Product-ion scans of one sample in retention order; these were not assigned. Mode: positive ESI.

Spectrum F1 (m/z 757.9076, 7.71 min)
276.8856 13
278.8833 31
280.8815 11
335.9589 45
336.9609 7
337.9567 100
338.9598 13
339.9550 43
340.9583 4
418.9600 10
420.9578 25
422.9561 10
755.9084 33
757.9066 51

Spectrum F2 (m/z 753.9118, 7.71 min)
276.8853 27
278.8832 27
280.8812 4
335.9587 98
336.9615 10
337.9567 100
338.9603 9
339.9550 16
418.9597 21
420.9576 20
753.9117 21

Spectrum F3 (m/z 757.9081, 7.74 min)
276.8855 15
278.8833 30
280.8813 12
335.9589 45
336.9606 6
337.9570 100
338.9597 13
339.9549 42
340.9579 4
418.9596 10
420.9577 24
422.9560 9
755.9094 31
757.9077 49

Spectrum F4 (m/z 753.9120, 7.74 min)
276.8855 28
278.8836 27
280.8819 4
335.9589 100
336.9614 10
337.9568 97
338.9599 8
339.9551 16
418.9599 22
420.9578 21
753.9116 20

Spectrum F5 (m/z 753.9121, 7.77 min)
276.8856 26
278.8838 27
280.8815 5
335.9593 100
336.9619 10
337.9575 99
338.9606 8
339.9556 15
418.9603 21
420.9583 20
753.9127 22

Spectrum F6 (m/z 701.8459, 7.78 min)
224.9900 3
226.9866 3
276.8862 11
278.8842 28
280.8824 10
290.8831 3
318.9156 2
352.9683 7
378.9477 5
698.8535 3
699.8486 61
701.8461 100

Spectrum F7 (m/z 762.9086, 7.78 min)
278.8838 23
280.8818 31
294.8795 8
337.9575 66
338.9600 16
339.9553 100
340.9586 15
376.9316 10
378.9306 5
420.9580 13
422.9549 21
423.9586 4
758.9115 9
759.8326 5
759.9069 71
760.9104 28
762.9086 7

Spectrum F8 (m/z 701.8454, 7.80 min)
197.9674 3
218.1048 3
224.9911 3
226.9888 3
237.9981 3
239.9971 3
276.8861 12
278.8836 31
280.8821 10
290.8835 3
318.9157 3
350.9709 3
352.9689 6
376.9507 3
378.9472 6
380.9472 2
698.8535 3
699.8477 59
701.8459 100

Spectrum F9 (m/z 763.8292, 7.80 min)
278.8832 18
280.8814 32
281.8849 4
294.8787 11
296.8766 6
337.9571 49
338.9599 12
339.9551 100
340.9577 17
374.9340 4
376.9314 15
378.9298 8
420.9577 11
422.9530 22
423.9574 5
424.9357 5
759.9060 51
760.9095 28
761.8307 13
761.9058 35
763.8295 10

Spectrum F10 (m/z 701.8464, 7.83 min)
197.9666 4
199.9652 3
218.1055 3
224.9899 3
226.9879 4
237.9981 4
239.9965 3
276.8861 15
278.8836 38
279.8862 3
280.8816 15
318.9153 4
352.9686 7
376.9490 4
378.9474 8
380.9457 3
406.9430 4
698.8539 3
699.8473 63
701.8458 100

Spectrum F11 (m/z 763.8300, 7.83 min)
84.0444 6
278.8841 20
280.8820 36
281.8855 4
292.8808 9
293.8935 8
294.8792 24
296.8770 15
337.9577 51
338.9600 13
339.9555 100
340.9586 18
350.9526 5
374.9329 11
376.9320 33
377.9341 6
378.9306 18
389.9163 5
420.9559 10
422.9461 19
423.9577 5
424.9353 14
759.8312 6
759.9056 50
760.8345 4
760.9099 27
761.8307 33
761.9053 33
763.8300 24

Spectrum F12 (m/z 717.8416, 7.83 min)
278.8841 6
292.8804 18
294.8785 50
295.8818 5
296.8770 21
352.9678 6
376.9487 6
378.9466 14
380.9464 6
715.8421 61
717.8400 100

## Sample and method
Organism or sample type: Pseudoceratina (sponge)
Preparation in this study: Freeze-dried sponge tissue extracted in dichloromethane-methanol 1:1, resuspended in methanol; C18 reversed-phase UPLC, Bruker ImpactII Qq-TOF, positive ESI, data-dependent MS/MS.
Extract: dichloromethane-methanol (1:1)
Method: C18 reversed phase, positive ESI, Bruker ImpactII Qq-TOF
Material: frozen sponge tissue
Dataset: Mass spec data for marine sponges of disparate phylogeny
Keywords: Marine sponge, Natural products
